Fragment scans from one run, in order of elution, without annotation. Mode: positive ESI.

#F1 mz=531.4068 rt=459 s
strong (>30%): 184.074 185.077
medium (5-30%): 186.078
weak (<5%): 104.107

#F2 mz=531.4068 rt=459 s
strong (>30%): 184.066 185.045 512.422 513.394
medium (5-30%): 186.042

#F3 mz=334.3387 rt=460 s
strong (>30%): 240.289 241.292
medium (5-30%): 91.028 92.030

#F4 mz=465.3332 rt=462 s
strong (>30%): 378.388 447.266 448.185
medium (5-30%): 137.106 171.175 172.211 186.130 193.007 200.160 207.179 221.217 271.203 279.226 283.179 345.288 347.400 360.388 363.195 366.301 382.251 391.425 407.344 419.664 420.510 421.369 427.344 430.380
weak (<5%): 255.996

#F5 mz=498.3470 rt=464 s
strong (>30%): 184.047 479.364 480.350
medium (5-30%): 104.055 185.032 186.035 478.420
weak (<5%): 105.065

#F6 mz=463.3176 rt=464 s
strong (>30%): 98.984 111.897 151.826 185.001 201.076 293.872 299.882 333.330

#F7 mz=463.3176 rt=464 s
strong (>30%): 444.469 445.493 446.313
medium (5-30%): 118.034 207.176 235.193 239.226 251.217 259.297 297.209 309.305 329.299 363.322 364.429 380.163 380.982 403.445 405.367 427.403 430.303
weak (<5%): 132.996 139.138 215.266 262.263 308.352 416.399 420.314 421.519

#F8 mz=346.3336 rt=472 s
strong (>30%): 95.097 121.100 135.094 149.146 254.316 328.311
medium (5-30%): 81.101 84.095 96.126 97.074 107.102 111.084 125.165 136.141 139.172 145.059 157.173 183.225 198.209 271.316 286.228 327.403

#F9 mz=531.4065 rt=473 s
strong (>30%): 104.107 184.074
medium (5-30%): 105.111 185.077 186.079 512.394 531.402

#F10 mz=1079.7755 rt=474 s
strong (>30%): 104.107 492.309 551.383
weak (<5%): 146.982

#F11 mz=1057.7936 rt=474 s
strong (>30%): 104.107 184.074 529.401
medium (5-30%): 511.391

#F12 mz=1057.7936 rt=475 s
strong (>30%): 529.718 632.775
medium (5-30%): 511.489 528.715 543.423

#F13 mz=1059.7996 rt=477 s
strong (>30%): 104.107 184.074 529.400 530.404 531.406
medium (5-30%): 105.110 185.077 186.078 511.391 512.393 513.395
weak (<5%): 492.314

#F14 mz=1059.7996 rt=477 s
strong (>30%): 529.416 530.421 531.404
medium (5-30%): 511.407 512.400 513.428 544.427 632.499 633.520 634.519
weak (<5%): 543.412 545.435 551.261

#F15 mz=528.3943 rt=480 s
strong (>30%): 184.037 510.409
medium (5-30%): 511.397
weak (<5%): 509.579

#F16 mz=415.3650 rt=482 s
strong (>30%): 357.340
medium (5-30%): 119.136 397.361 398.307

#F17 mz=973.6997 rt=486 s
strong (>30%): 487.322
medium (5-30%): 346.279 469.349 912.639
weak (<5%): 955.565

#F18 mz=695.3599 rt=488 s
strong (>30%): 184.234 531.338 562.751 613.428 624.255 634.526 635.397 636.698 637.543 663.395 664.502 676.560 677.512
medium (5-30%): 216.847 232.975 365.279 366.453 400.029 441.244 461.358 465.197 477.376 506.349 507.190 510.406 551.706 619.570 678.503

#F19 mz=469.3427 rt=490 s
strong (>30%): 105.070 155.011 272.297 315.340 365.086 469.347
medium (5-30%): 106.074 130.906 156.017 180.977 239.048 287.109 343.226 346.334 364.083 413.056

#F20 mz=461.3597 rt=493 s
strong (>30%): 443.389
medium (5-30%): 185.166 225.218 255.311 313.318 325.269 379.178 398.360 399.372 400.459 403.422 405.239 442.477 444.472
weak (<5%): 111.000 169.126 182.209 197.137 267.271 302.367 333.155 349.242 351.404 411.397 417.501 434.310

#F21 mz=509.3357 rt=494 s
strong (>30%): 448.321 466.319
medium (5-30%): 491.275

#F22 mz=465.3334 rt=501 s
strong (>30%): 283.228 378.370 447.382
medium (5-30%): 133.099 177.089 196.923 207.211 265.233 319.387 347.254 377.413 383.291 407.264 408.146 419.338 421.391 423.310 424.232 427.324 429.502 448.268
weak (<5%): 287.347 303.356 323.276 325.303 355.181 379.167 391.416

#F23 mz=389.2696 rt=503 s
strong (>30%): 148.984 167.001 279.107
weak (<5%): 259.104 371.335

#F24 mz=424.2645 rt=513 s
strong (>30%): 225.123 301.143
medium (5-30%): 105.046 329.178

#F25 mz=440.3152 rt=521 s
strong (>30%): 422.310
medium (5-30%): 285.315 397.219 421.326

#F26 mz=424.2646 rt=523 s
strong (>30%): 225.136 301.176
medium (5-30%): 105.019 329.303

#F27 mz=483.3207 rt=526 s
strong (>30%): 227.277 401.293 465.489 466.384
medium (5-30%): 135.081 171.124 177.218 235.274 295.217 301.314 306.257 325.355 343.408 351.225 355.325 381.189 383.461 384.291 409.262 411.333 422.356 423.349 425.288 447.409 451.385 460.393 464.432 475.029

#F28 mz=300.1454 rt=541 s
strong (>30%): 300.145
medium (5-30%): 268.263
weak (<5%): 139.856 157.070 167.928 173.224 214.938 258.246 269.268 282.281 283.265

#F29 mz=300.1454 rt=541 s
strong (>30%): 268.325 283.279
medium (5-30%): 269.329 273.282
weak (<5%): 147.132 229.090 254.288 271.810 283.924

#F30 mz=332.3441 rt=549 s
strong (>30%): 88.119 119.061 314.381
medium (5-30%): 104.917 106.145 146.062 158.086 218.182 219.204 231.257 233.152 245.286 247.073 251.170 297.076 304.332 315.346 318.259
weak (<5%): 211.159 239.272 243.177 254.153 287.774 289.058

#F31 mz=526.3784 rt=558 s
strong (>30%): 184.044 507.446 508.432
medium (5-30%): 185.065 186.139 506.485 509.395

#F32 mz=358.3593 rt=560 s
strong (>30%): 297.366 341.323
medium (5-30%): 88.109 106.082 115.085 130.167 171.116 218.209 230.057 292.324 296.252 338.409

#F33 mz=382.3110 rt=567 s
strong (>30%): 300.290 363.427 365.287
medium (5-30%): 160.105 168.180 173.181 198.956 201.079 202.064 204.163 209.262 213.249 241.045 251.144 264.321 283.264 284.240 301.178 312.659 322.356 346.362 347.386 353.394 366.063
weak (<5%): 127.023 238.107 256.760 340.254

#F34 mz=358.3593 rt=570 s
strong (>30%): 339.384 340.407
medium (5-30%): 88.111 145.165 297.346 302.252
weak (<5%): 107.138 130.115

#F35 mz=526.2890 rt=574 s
strong (>30%): 465.236 526.289
medium (5-30%): 167.980
weak (<5%): 483.246

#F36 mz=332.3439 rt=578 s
strong (>30%): 106.021 240.198 273.259 314.263
medium (5-30%): 91.119 137.086 146.130 154.171 174.226 196.053 246.877 248.292 262.173 272.178 290.342 297.031
weak (<5%): 85.895 106.981 243.134 265.072

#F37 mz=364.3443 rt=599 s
strong (>30%): 272.329 290.328 346.368
medium (5-30%): 254.314 345.404

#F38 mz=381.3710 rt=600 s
strong (>30%): 104.857 116.106 128.954 176.860 228.786 232.844 252.809 283.352 342.842 354.053 363.343 367.207

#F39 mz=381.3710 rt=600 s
strong (>30%): 363.416
medium (5-30%): 155.111 245.228 315.200 321.339
weak (<5%): 133.036 235.245 263.210 279.118 289.162 300.228 335.308 368.436

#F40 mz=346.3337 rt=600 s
strong (>30%): 254.285 272.308
medium (5-30%): 121.066 122.113 135.087 149.120 253.310 271.300 290.268 328.363
weak (<5%): 81.102 95.099 97.089 101.101 107.134 111.128 129.129 150.139 270.315 298.252 327.356

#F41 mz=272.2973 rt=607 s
strong (>30%): 272.297
medium (5-30%): 121.101 135.117 254.286
weak (<5%): 97.101 101.109 139.111 193.943 194.857 197.775 206.176 224.797 231.935 241.236

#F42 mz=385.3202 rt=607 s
strong (>30%): 324.327 385.319

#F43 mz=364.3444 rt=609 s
strong (>30%): 272.283 290.296 346.302
medium (5-30%): 271.311 345.324
weak (<5%): 248.092 347.328

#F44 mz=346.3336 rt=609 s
strong (>30%): 254.295 271.300 290.299 327.725 328.394
medium (5-30%): 81.103 83.109 106.995 121.032 122.075 128.908 135.146 152.128 158.183 169.202 171.157 181.179 185.099 213.183 255.286 260.888 270.023 278.223 284.343 287.085 288.090 310.288 329.251

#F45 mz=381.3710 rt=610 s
strong (>30%): 149.060 186.161 324.017 363.306
medium (5-30%): 103.990 117.134 128.954 194.784 210.223 241.006 290.190 300.045 360.188

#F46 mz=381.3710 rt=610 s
strong (>30%): 233.076 363.305 364.350
medium (5-30%): 210.264 227.146 235.298 254.948 269.086 281.219 283.260 285.200 289.348 291.233 292.300 299.037 320.979 323.292 339.358 346.395
weak (<5%): 139.138 171.115 209.090 237.137 241.214 245.052 253.263 305.143 345.402

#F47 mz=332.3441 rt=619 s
strong (>30%): 313.299 314.285
medium (5-30%): 102.027 200.063 240.253 262.211 268.263 272.922 274.166 290.241 315.332
weak (<5%): 106.138 247.220 256.180

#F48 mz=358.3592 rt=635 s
strong (>30%): 339.368 340.377
medium (5-30%): 106.109 130.054 268.278 297.178

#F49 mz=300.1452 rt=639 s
strong (>30%): 300.145
weak (<5%): 176.857 220.870 228.867 268.263 269.267 282.280

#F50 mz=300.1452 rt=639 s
strong (>30%): 254.238 258.325 283.326
medium (5-30%): 129.078 175.169 200.075 202.225 212.178 225.270 227.050
weak (<5%): 201.235 243.164

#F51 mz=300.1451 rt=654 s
strong (>30%): 300.145
weak (<5%): 176.223 268.266 269.083

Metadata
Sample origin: Homo sapiens
Instrument: LTQ Orbitrap Velos
Study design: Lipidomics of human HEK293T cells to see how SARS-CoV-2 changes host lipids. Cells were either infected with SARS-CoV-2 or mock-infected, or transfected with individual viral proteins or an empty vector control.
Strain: HEK293T
Material: cells
Treatment: viral protein N plasmid
Time: 48 h
Study: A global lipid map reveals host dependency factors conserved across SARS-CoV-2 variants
